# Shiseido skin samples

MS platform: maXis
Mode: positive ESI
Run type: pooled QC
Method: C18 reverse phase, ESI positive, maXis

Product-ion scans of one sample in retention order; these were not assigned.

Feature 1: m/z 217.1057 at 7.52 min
M/Z|relative abundance
171.0414|0.180
181.9143|0.041
200.9306|0.200
217.1069|1.000

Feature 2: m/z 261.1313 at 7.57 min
M/Z|relative abundance
170.0112|0.146
227.0857|0.164
238.9289|0.174
251.8362|0.036
255.9501|0.188
261.1315|1.000

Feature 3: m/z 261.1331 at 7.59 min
M/Z|relative abundance
151.8395|0.047
176.0831|0.236
261.1295|1.000

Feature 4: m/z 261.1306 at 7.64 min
M/Z|relative abundance
223.0552|0.129
242.0828|0.085
243.9535|0.077
261.1315|1.000

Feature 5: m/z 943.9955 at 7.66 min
M/Z|relative abundance
329.3084|0.039
344.9054|0.030
431.3014|0.025
507.7798|0.032
760.9862|0.020
782.6012|0.027
849.6284|0.020
858.5867|0.020
859.0995|0.023
862.5640|0.024
875.6619|0.021
902.6473|0.033
923.8922|0.022
943.9907|1.000

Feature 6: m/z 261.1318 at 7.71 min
M/Z|relative abundance
184.8048|0.023
220.1166|0.023
220.8995|0.116
220.9221|0.105
221.8974|0.130
248.7579|0.014
259.1223|0.110
261.1317|1.000

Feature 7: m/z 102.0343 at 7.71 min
M/Z|relative abundance
84.9579|0.690
99.5283|1.000

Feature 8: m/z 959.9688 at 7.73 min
M/Z|relative abundance
311.2948|0.171
347.1514|0.205
352.9103|0.222
407.0793|0.126
462.2035|0.261
612.6670|0.107
766.6724|0.135
821.6249|0.180
822.6664|0.115
863.5883|0.115
899.6134|0.121
906.6118|0.244
908.6271|0.278
959.9606|1.000

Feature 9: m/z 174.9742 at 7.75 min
M/Z|relative abundance
94.0458|0.076
115.0373|0.305
156.9619|0.504
169.9053|0.076
174.9760|1.000

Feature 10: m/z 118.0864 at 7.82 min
M/Z|relative abundance
107.2869|0.045
118.0864|1.000

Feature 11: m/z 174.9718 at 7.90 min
M/Z|relative abundance
174.9720|1.000
175.1861|0.075

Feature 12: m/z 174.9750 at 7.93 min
M/Z|relative abundance
118.8848|0.189
130.0317|0.716
150.9546|1.000
